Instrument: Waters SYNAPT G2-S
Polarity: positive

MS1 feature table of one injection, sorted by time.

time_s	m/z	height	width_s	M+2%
9	184.900	2.9e2	14	-
10	170.991	3.8e2	41	-
10	141.947	3.7e2	23	-
10	154.995	3.2e2	13	-
10	174.142	2.7e2	8	-
12	154.011	1.8e2	8	-
15	180.962	3.5e2	17	-
15	250.140	1.8e2	23	-
17	177.141	3.6e2	83	-
17	186.914	2.5e2	14	-
17	181.003	1.8e2	10	-
17	195.140	1.6e2	10	-
18	220.952	4.6e2	29	-
18	318.888	3.9e2	17	-
19	280.897	4.5e2	9	-
19	268.944	3.7e2	18	-
19	272.901	3.7e2	8	-
19	110.984	2.5e2	7	-
19	154.135	2.4e2	18	-
19	157.987	2.0e2	18	-
20	109.978	3.8e2	22	-
20	162.951	2.9e2	11	-
20	165.996	2.6e2	21	-
20	191.932	2.4e2	17	-
20	103.963	2.2e2	14	-
20	213.904	1.9e2	16	-
22	114.957	4.2e2	15	-
22	194.973	2.7e2	14	-
22	286.913	2.3e2	11	-
24	121.982	4.4e2	19	-
24	78.991	3.7e2	22	-
24	244.923	2.7e2	18	-
24	88.021	2.7e2	6	-
24	114.993	2.1e2	15	-
25	149.037	4.7e2	20	-
25	281.920	2.7e2	20	-
25	179.119	1.6e2	9	-
28	112.979	4.2e2	15	-
28	111.993	2.4e2	26	-
28	196.017	2.1e2	12	-
29	161.109	6.7e2	16	-
29	208.930	5.0e2	16	-
29	156.055	4.5e2	12	-
31	137.053	3.8e2	35	-
31	318.894	3.8e2	12	-
31	143.973	3.2e2	12	-
31	133.075	2.3e2	19	-
31	219.098	2.3e2	12	-
32	115.988	2.8e2	24	-
32	103.964	2.5e2	14	-
32	298.902	2.2e2	19	-
34	77.011	7.0e2	9	-
34	202.911	2.8e2	39	-
35	124.966	2.7e2	25	-
35	140.079	2.0e2	17	-
37	194.133	1.0e3	55	-
37	279.119	5.5e2	10	-
37	280.895	5.1e2	18	-
37	157.095	3.9e2	22	-
37	88.020	2.9e2	11	-
38	235.187	1.6e2	11	-
41	172.005	3.6e2	17	-
41	264.919	2.8e2	16	-
41	115.016	2.5e2	17	-
41	262.879	2.1e2	14	-
42	279.115	7.8e2	4	-
42	155.002	4.1e2	12	-
42	146.031	3.1e2	14	-
42	88.959	2.2e2	23	-
42	220.957	1.7e2	9	-
43	318.888	3.2e2	22	-
43	180.963	3.0e2	14	-
43	216.958	2.1e2	10	-
43	78.990	2.0e2	17	-
45	130.168	3.7e2	15	-
45	94.972	2.5e2	18	-
45	271.112	2.4e2	10	-
45	118.034	2.3e2	12	-
46	217.123	1.1e3	24	-
46	199.197	4.8e2	13	-
46	219.192	3.0e2	29	-
46	156.986	2.8e2	11	-
46	90.984	2.7e2	7	-
46	79.060	2.3e2	18	-
46	73.052	1.4e2	11	-
47	344.903	2.2e2	14	-
47	121.980	1.5e2	23	-
49	272.901	2.1e2	21	-
50	100.940	3.8e2	32	-
50	171.004	1.9e2	15	-
53	158.108	5.7e2	67	-
56	268.944	4.2e2	16	-
56	98.978	3.4e2	16	-
56	381.008	2.8e2	44	-
58	120.033	2.7e2	11	-
58	365.033	1.3e2	17	-
59	183.000	4.8e2	26	-
59	236.185	4.3e2	8	-
59	195.137	3.8e2	37	-
59	136.048	2.9e2	20	-
61	145.046	8.2e2	22	-
61	192.955	7.6e2	20	-
61	137.975	6.6e2	24	-
61	138.138	5.8e2	20	-
61	115.974	3.8e2	14	-
61	90.983	3.0e2	22	-
61	215.920	2.6e2	9	-
61	156.991	2.5e2	12	-
62	110.017	1.2e3	8	-
62	246.882	1.1e3	9	-
62	140.971	1.0e3	18	-
62	82.020	8.1e2	11	-
62	161.025	7.1e2	40	-
62	96.979	7.0e2	11	-
62	112.976	6.7e2	9	-
62	141.994	5.7e2	31	-
62	156.055	5.3e2	13	-
62	360.877	4.4e2	24	-
62	260.958	4.3e2	44	-
62	91.061	3.8e2	65	-
62	144.035	3.5e2	29	-
62	286.914	2.6e2	28	-
62	298.901	2.5e2	42	-
62	102.136	2.4e2	28	-
62	428.872	2.0e2	13	-
66	251.038	1.5e3	41	-
66	270.940	4.6e2	11	-
66	177.962	3.7e2	16	-
67	215.106	5.1e2	11	-
67	208.931	4.0e2	17	-
67	116.038	3.4e2	28	-
69	143.970	6.5e2	15	-
69	218.126	3.4e2	23	-
69	344.902	2.5e2	12	-
70	127.042	8.3e2	27	-
70	77.011	7.8e2	33	-
70	98.979	6.2e2	13	-
70	152.992	3.9e2	25	-
70	92.973	3.6e2	51	-
70	136.087	3.6e2	27	-
70	195.929	1.9e2	22	-
70	111.100	1.8e2	27	-
72	130.076	7.8e2	12	-
74	219.070	5.8e2	76	-
74	194.022	2.7e2	15	-
76	376.154	5.5e2	9	-
76	130.169	4.4e2	9	-
76	302.917	3.7e2	37	-
76	139.975	3.6e2	24	-
76	156.974	3.0e2	39	-
76	111.018	2.3e2	22	-
76	88.021	2.2e2	45	-
79	303.140	5.7e2	28	-
79	233.118	2.8e2	16	-
79	302.912	2.8e2	18	-
79	319.115	2.6e2	24	-
79	261.152	2.1e2	15	-
79	112.964	1.9e2	35	-
81	110.018	6.2e2	23	-
81	136.123	6.1e2	23	-
81	284.916	2.8e2	14	-
83	118.039	7.5e2	15	-
83	142.972	5.5e2	83	-
83	122.029	4.0e2	17	-
83	178.139	3.2e2	17	-
83	944.416	3.0e2	31	-
83	173.061	1.4e2	31	-
85	393.159	5.4e2	13	-
85	267.976	3.0e2	26	-
85	141.006	2.9e2	15	-
85	113.949	1.9e2	20	-
87	98.983	6.9e2	13	-
87	121.981	4.4e2	37	-
87	108.970	4.0e2	28	-
87	118.036	3.9e2	26	-
87	167.121	3.4e2	15	-
87	217.055	2.9e2	35	-
90	279.116	7.0e2	56	-
90	377.183	6.7e2	39	-
90	140.972	5.7e2	20	-
90	252.041	4.1e2	36	-
90	155.002	3.9e2	35	-
90	239.977	3.1e2	24	-
90	208.927	3.1e2	30	-
92	144.994	3.3e2	46	-
92	225.127	2.6e2	17	-
94	100.964	6.0e2	65	-
94	149.035	5.7e2	15	-
94	219.190	1.6e2	17	-
96	246.881	5.3e2	43	-
96	194.021	3.7e2	13	-
96	120.032	3.2e2	35	-
96	354.897	2.9e2	29	-
96	142.968	2.1e2	22	-
98	161.109	5.4e2	35	-
98	193.946	4.8e2	57	-
98	82.020	4.0e2	21	-
98	232.964	2.8e2	22	-
98	159.982	2.8e2	21	-
98	404.884	2.2e2	16	-
100	161.024	1.1e3	11	-
100	296.941	4.3e2	37	-
100	105.042	4.0e2	31	-
100	114.977	3.2e2	24	-
100	88.959	2.8e2	9	-
103	112.977	3.8e2	20	-
105	164.142	2.5e2	22	-
109	282.929	6.2e2	50	-
109	120.033	6.0e2	55	-
109	186.937	3.2e2	41	-
109	180.988	3.2e2	54	-
109	133.075	3.1e2	8	-
111	171.162	7.1e2	11	-
113	226.943	3.1e2	26	-
113	392.852	2.2e2	34	-
113	122.107	2.1e2	17	-
116	365.033	4.8e2	42	-
116	209.004	2.6e2	15	-
116	96.978	1.7e2	15	-
118	157.097	1.3e3	20	-
118	140.079	4.8e2	28	-
118	302.917	3.9e2	15	-
118	98.983	3.9e2	24	-
118	233.098	3.8e2	27	-
118	126.982	3.4e2	13	-
118	115.989	3.4e2	13	-
118	167.972	3.4e2	16	-
118	186.915	2.5e2	24	-
118	225.126	2.5e2	26	-
120	377.184	1.1e3	33	-
120	267.084	8.3e2	91	-
120	136.122	7.9e2	22	-
120	177.962	5.4e2	29	-
120	171.004	4.4e2	15	-
120	220.953	4.0e2	50	-
120	154.980	3.5e2	31	-
120	108.970	2.1e2	22	-
122	143.051	1.1e3	82	-
122	228.954	3.4e2	15	-
122	125.117	2.4e2	8	-
124	192.955	8.8e2	41	-
124	194.132	6.7e2	40	-
124	208.929	5.0e2	53	-
124	282.076	3.5e2	27	-
124	350.918	2.9e2	18	-
126	145.047	1.1e3	29	-
126	229.158	3.5e2	26	-
126	144.007	2.9e2	39	-
126	239.087	1.7e2	13	-
129	82.019	3.0e2	24	-
131	191.956	8.9e2	27	-
131	144.093	2.6e2	22	-
133	261.151	5.5e2	29	-
133	155.987	5.2e2	72	-
133	115.972	4.5e2	11	-
133	281.102	3.7e2	41	-
133	122.979	2.8e2	31	-
133	131.095	2.3e2	20	-
135	218.956	6.9e2	61	-
135	236.187	6.5e2	41	-
135	103.004	3.3e2	72	-
135	88.959	3.2e2	29	-
135	92.973	3.0e2	30	-
135	381.008	2.4e2	27	-
135	145.004	2.2e2	39	-
137	269.080	4.8e2	26	-
137	130.169	3.1e2	24	-
137	196.016	3.0e2	52	-
137	220.951	2.7e2	19	-
137	232.964	2.2e2	13	-
137	219.916	2.1e2	15	-
137	162.950	2.0e2	24	-
140	190.960	1.3e3	78	-
140	195.138	5.8e2	59	-
140	284.914	3.8e2	20	-
140	116.038	3.1e2	48	-
140	132.913	2.8e2	37	-
142	132.014	8.9e2	20	-
142	344.904	6.1e2	26	-
142	242.943	2.6e2	19	-
142	122.028	2.5e2	33	-
144	136.123	7.1e2	24	-
144	282.924	5.5e2	29	-
144	179.080	4.1e2	16	-
144	260.959	3.9e2	20	-
144	130.976	3.6e2	13	-
144	100.940	3.4e2	22	-
144	218.928	3.2e2	22	-
144	184.899	2.8e2	28	-
144	133.097	2.5e2	34	-
146	209.998	9.2e2	48	-
146	140.971	7.6e2	13	-
146	60.991	5.7e2	45	-
146	257.988	4.1e2	71	-
146	239.977	2.9e2	19	-
146	225.129	2.6e2	20	-
146	56.969	2.1e2	20	-
146	174.981	1.6e2	24	-
148	219.072	9.1e2	78	-
148	194.134	8.0e2	33	-
148	250.930	5.0e2	31	-
148	247.964	3.2e2	46	-
148	82.020	2.7e2	60	-
148	180.986	1.8e2	17	-
150	157.096	1.3e3	28	-
150	182.000	1.0e3	78	-
150	152.992	8.8e2	32	-
150	137.052	8.4e2	28	-
150	168.968	7.2e2	63	-
150	320.926	4.6e2	19	-
150	144.035	4.3e2	28	-
150	286.913	4.3e2	24	-
150	250.138	2.5e2	28	-
150	258.973	1.9e2	32	-
153	127.042	8.1e2	48	-
153	136.048	5.2e2	28	-
153	131.003	3.7e2	19	-
153	88.020	3.6e2	22	-
153	112.964	3.3e2	11	-
153	138.551	3.0e2	18	-
153	172.947	3.0e2	61	-
153	170.942	2.8e2	15	-
153	338.916	1.7e2	20	-
155	154.981	6.3e2	17	-
155	239.086	3.4e2	48	-
155	98.977	2.6e2	13	-
155	288.949	2.4e2	19	-
157	269.079	7.0e2	16	-
157	144.093	2.9e2	17	-
157	334.932	2.2e2	15	-
159	251.038	1.2e3	57	-
159	194.022	8.8e2	43	-
159	171.163	8.6e2	15	-
159	216.958	8.0e2	26	-
159	184.984	3.3e2	87	-
159	317.070	2.7e2	19	-
159	136.087	2.5e2	18	-
161	206.933	6.9e2	22	-
161	139.974	6.5e2	35	-
161	91.062	3.2e2	37	-
161	239.974	3.1e2	13	-
161	93.020	2.8e2	30	-
161	244.935	2.8e2	18	-
161	266.907	2.3e2	11	-
161	180.963	2.0e2	31	-
163	208.002	1.6e3	106	-
163	86.024	7.1e2	67	-
163	118.036	6.6e2	19	-
163	199.196	4.7e2	43	-
163	173.063	3.4e2	31	-
163	179.122	2.6e2	41	-
163	173.001	2.3e2	20	-
166	267.973	6.1e2	109	-
166	318.891	5.4e2	34	-
166	114.974	4.9e2	57	-
166	236.187	4.0e2	22	-
166	154.995	1.7e2	22	-
168	235.065	1.3e3	83	-
168	88.988	1.1e3	118	-
168	295.082	5.8e2	85	-
168	298.903	2.9e2	42	-
168	88.959	2.7e2	22	-
168	103.024	2.5e2	44	-
170	110.017	7.0e2	78	-
170	142.971	6.7e2	22	-
170	259.984	6.1e2	17	-
170	182.998	4.3e2	24	-
170	162.961	4.0e2	20	-
170	120.020	3.7e2	39	-
170	114.101	3.4e2	41	-
170	296.938	2.7e2	29	-
170	140.976	2.2e2	19	-
172	268.944	8.4e2	44	-
172	282.927	6.3e2	18	-
172	171.165	6.0e2	13	-
172	156.975	5.4e2	46	-
172	171.005	4.2e2	41	-
172	158.109	2.4e2	52	-
172	175.982	2.2e2	17	-
174	107.000	8.1e2	31	-
174	302.915	5.4e2	35	-
174	196.977	3.7e2	24	-
174	228.952	2.9e2	15	-
174	108.969	2.2e2	52	-
178	194.969	1.3e3	63	-
178	122.069	5.4e2	35	-
178	142.974	4.3e2	56	-
178	174.142	2.9e2	24	-
179	270.939	7.0e2	71	-
179	144.008	2.7e2	32	-
179	536.212	2.0e2	18	-
181	264.921	6.0e2	48	-
181	79.003	4.9e2	37	-
181	100.965	4.7e2	15	-
181	195.927	2.9e2	29	-
183	279.116	8.0e2	41	-
183	60.991	4.1e2	27	-
183	229.158	2.6e2	39	-
183	392.853	2.2e2	43	-
183	180.989	2.0e2	16	-
